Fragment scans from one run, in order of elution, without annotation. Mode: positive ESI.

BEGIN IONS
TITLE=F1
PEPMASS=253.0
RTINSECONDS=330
86.5 25
103.9 26
113.0 21
135.0 30
138.5 26
139.0 23
167.9 21
182.9 24
182.9 28
198.9 100
200.9 20
203.9 28
215.0 22
216.9 41
231.4 25
234.9 76
237.0 22
239.9 50
END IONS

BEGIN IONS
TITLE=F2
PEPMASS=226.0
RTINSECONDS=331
71.4 55
100.3 31
105.0 47
121.0 42
138.9 33
139.0 44
140.0 52
143.1 29
144.1 32
149.0 47
157.0 100
159.0 56
167.0 34
167.9 36
175.0 78
185.0 37
186.9 43
193.0 62
END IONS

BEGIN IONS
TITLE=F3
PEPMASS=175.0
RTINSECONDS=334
61.5 18
81.7 19
88.6 19
90.9 21
93.6 34
121.0 22
125.0 35
128.4 22
134.9 28
138.9 100
139.0 19
141.0 29
155.0 30
157.0 53
158.0 32
159.0 22
167.0 25
175.0 37
END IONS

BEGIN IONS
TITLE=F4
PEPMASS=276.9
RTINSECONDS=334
85.4 42
143.9 41
176.9 56
179.9 46
189.9 43
194.9 47
198.9 65
199.9 49
208.9 43
212.9 45
213.9 48
218.0 66
218.9 44
219.9 69
228.4 61
235.0 100
248.2 64
273.9 43
END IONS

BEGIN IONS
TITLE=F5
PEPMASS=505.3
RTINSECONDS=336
122.0 36
186.1 35
188.9 35
260.6 34
263.4 50
319.0 46
359.9 34
376.8 35
394.8 35
405.8 40
410.8 45
410.9 40
423.9 34
429.8 40
447.9 40
451.2 51
454.3 34
505.3 100
END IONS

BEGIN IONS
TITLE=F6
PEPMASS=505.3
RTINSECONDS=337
203.0 36
219.5 39
270.0 30
315.4 29
321.4 26
335.8 36
356.9 27
369.0 29
369.8 32
386.1 32
410.8 30
417.0 27
430.5 25
433.2 27
465.1 23
472.5 38
505.2 31
505.3 100
END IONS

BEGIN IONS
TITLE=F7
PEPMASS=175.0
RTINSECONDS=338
48.4 41
89.4 43
93.1 50
98.0 44
102.9 36
102.9 39
109.5 37
121.0 41
125.0 40
126.9 44
130.1 35
134.9 52
139.0 96
141.0 38
152.9 36
157.0 100
171.0 64
175.0 65
END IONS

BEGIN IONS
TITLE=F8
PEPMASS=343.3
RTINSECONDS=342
95.1 12
109.1 15
112.7 13
150.0 12
165.1 12
170.9 12
183.2 13
190.1 13
236.9 12
238.4 12
240.2 100
241.2 24
242.2 13
245.9 12
251.9 13
264.0 12
268.9 17
308.9 12
END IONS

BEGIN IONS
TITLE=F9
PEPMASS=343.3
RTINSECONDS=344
53.7 25
74.2 23
93.2 21
109.1 30
124.3 20
183.2 22
197.9 31
222.1 27
234.9 27
237.1 21
240.2 100
240.4 26
241.2 31
244.4 27
256.9 20
257.9 22
261.9 30
328.0 21
END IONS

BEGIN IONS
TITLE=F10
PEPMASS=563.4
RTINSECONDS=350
220.9 39
278.8 18
297.2 21
312.9 17
346.2 24
347.8 32
363.3 35
374.9 22
402.6 37
403.9 24
408.8 30
422.6 35
465.3 28
466.8 16
495.2 26
560.4 19
560.8 24
563.4 100
END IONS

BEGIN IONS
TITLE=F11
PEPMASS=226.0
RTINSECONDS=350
48.7 5
50.1 38
105.0 36
121.0 51
133.0 24
139.0 100
157.0 40
167.0 49
168.9 37
182.0 47
185.0 55
211.1 41
END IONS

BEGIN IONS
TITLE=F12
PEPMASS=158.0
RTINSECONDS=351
68.3 17
89.0 37
90.0 34
96.3 20
99.0 34
107.0 34
107.0 36
116.0 12
116.9 26
116.9 22
125.0 100
134.0 37
134.5 42
135.0 39
143.0 37
144.0 21
147.2 26
153.0 45
END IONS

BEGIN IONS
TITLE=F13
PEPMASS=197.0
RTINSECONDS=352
105.6 28
109.6 24
120.9 26
121.0 21
121.0 32
122.9 26
139.0 91
139.1 21
139.1 17
139.9 24
157.0 100
158.0 25
159.0 33
175.0 48
175.1 17
176.0 20
177.0 22
194.9 45
END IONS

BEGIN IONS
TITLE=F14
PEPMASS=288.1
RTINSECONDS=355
45.6 30
79.6 41
87.5 26
101.0 39
110.9 26
183.1 57
199.0 41
199.9 15
200.6 10
200.7 22
201.1 100
201.1 29
201.5 22
205.1 31
219.1 53
219.1 10
237.1 30
237.1 29
END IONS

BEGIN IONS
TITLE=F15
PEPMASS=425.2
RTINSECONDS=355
73.5 43
76.7 43
117.0 47
148.9 54
158.1 49
177.0 39
194.9 47
196.1 34
205.3 53
235.9 44
236.1 100
237.1 40
255.0 54
265.1 44
300.9 37
313.2 42
330.9 57
425.2 36
END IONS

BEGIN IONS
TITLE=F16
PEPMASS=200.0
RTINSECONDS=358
53.6 62
54.1 33
65.5 45
80.9 53
121.0 82
122.9 91
123.0 44
129.5 36
132.0 32
139.0 83
141.0 100
157.0 48
158.0 45
158.1 40
175.0 44
176.0 40
177.0 43
193.0 34
END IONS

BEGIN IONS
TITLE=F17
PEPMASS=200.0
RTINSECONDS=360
50.1 28
71.7 31
87.2 26
87.5 39
116.1 31
121.0 57
122.9 48
124.0 28
139.0 28
141.0 100
146.5 39
157.0 74
161.0 30
171.0 29
174.0 31
175.0 74
177.0 48
193.0 28
END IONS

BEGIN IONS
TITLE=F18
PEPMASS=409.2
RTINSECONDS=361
105.1 9
107.1 9
137.0 10
145.1 9
147.5 10
171.0 9
171.1 10
183.1 11
202.1 11
213.4 11
281.1 8
287.2 8
334.9 9
338.9 11
370.9 9
401.0 11
409.0 9
409.2 100
END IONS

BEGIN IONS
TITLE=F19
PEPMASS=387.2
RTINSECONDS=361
60.1 28
74.5 28
91.1 30
92.9 24
93.1 30
99.0 34
103.1 81
105.1 100
121.1 32
203.5 26
238.9 35
258.9 26
269.9 36
291.4 34
293.8 30
294.3 32
294.9 28
329.9 32
END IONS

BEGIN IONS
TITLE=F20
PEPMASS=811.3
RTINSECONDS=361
156.4 3
203.3 4
214.2 4
349.7 4
377.5 3
380.0 4
410.2 3
424.8 4
425.1 100
425.3 4
426.1 17
426.2 3
427.1 12
428.1 3
652.2 3
674.7 3
712.9 4
736.9 3
END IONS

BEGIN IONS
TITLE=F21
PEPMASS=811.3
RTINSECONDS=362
162.9 6
324.1 5
329.0 5
342.0 5
422.2 5
425.1 7
425.1 100
426.1 29
427.1 16
428.1 9
488.2 5
505.8 6
522.3 5
564.3 7
568.6 4
587.8 5
624.8 4
811.5 5
END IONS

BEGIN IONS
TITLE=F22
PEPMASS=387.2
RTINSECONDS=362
55.8 14
65.9 14
73.1 13
82.6 12
93.1 17
99.1 13
103.1 23
104.0 12
105.1 100
106.1 11
121.1 16
141.1 13
147.1 11
198.7 12
290.4 12
303.7 14
309.9 11
343.4 14
END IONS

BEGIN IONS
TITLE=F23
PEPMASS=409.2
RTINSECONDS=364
115.0 9
187.6 11
225.9 10
242.9 16
267.9 10
289.1 10
294.9 9
302.9 12
305.4 14
334.9 9
337.9 10
341.9 13
352.9 10
353.8 15
368.9 12
392.4 12
409.2 100
409.2 11
END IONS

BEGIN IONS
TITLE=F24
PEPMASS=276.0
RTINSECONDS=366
78.9 43
116.9 30
141.5 29
182.9 32
187.0 39
193.9 33
198.9 100
206.9 42
209.0 28
211.0 38
212.9 31
213.9 36
216.9 29
218.9 38
230.9 29
232.9 29
234.9 51
235.9 29
END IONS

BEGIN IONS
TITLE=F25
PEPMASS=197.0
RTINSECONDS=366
56.9 26
56.9 27
77.0 30
83.2 31
103.8 32
112.6 26
116.8 47
116.9 26
120.6 36
121.0 34
122.9 37
139.0 61
139.0 39
141.0 29
157.0 100
158.0 37
169.7 26
175.0 32
END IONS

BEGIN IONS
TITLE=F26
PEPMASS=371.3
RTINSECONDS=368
109.1 32
152.9 32
211.2 19
214.9 26
216.9 30
222.1 40
258.2 5
266.9 20
268.3 100
269.3 31
270.9 15
276.9 22
290.9 14
320.9 32
332.9 29
336.9 13
371.3 23
END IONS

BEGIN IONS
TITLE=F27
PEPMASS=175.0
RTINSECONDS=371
49.1 42
57.7 37
93.0 37
98.0 54
99.9 38
106.9 36
113.0 37
120.9 40
132.0 39
137.0 39
137.0 37
138.9 100
139.0 37
141.0 41
157.0 43
159.1 49
160.1 42
175.0 87
END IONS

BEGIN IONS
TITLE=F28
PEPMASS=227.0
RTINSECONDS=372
59.5 23
77.3 29
98.0 33
101.7 45
112.0 24
119.9 37
121.0 47
121.0 33
139.0 83
157.0 100
160.0 32
165.0 41
167.0 31
167.9 33
175.0 91
182.9 49
185.0 36
185.9 73
END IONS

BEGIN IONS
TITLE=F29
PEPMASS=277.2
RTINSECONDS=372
47.5 24
68.9 26
78.8 25
130.0 29
132.9 25
136.9 23
140.9 27
165.0 22
167.0 24
167.0 28
180.9 24
186.4 24
198.9 24
201.9 28
216.9 44
218.9 28
234.9 100
236.9 34
END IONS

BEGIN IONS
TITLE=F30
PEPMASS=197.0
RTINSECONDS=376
108.6 26
116.9 19
116.9 41
117.0 34
117.8 31
117.9 25
118.9 31
120.9 32
139.0 39
157.0 24
158.0 36
159.0 39
168.9 30
171.0 41
175.0 100
177.0 32
194.9 34
195.1 26
END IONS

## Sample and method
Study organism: Actinomyces
Mass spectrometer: maXis
Dataset: ICBG Stuffs Upload
MassIVE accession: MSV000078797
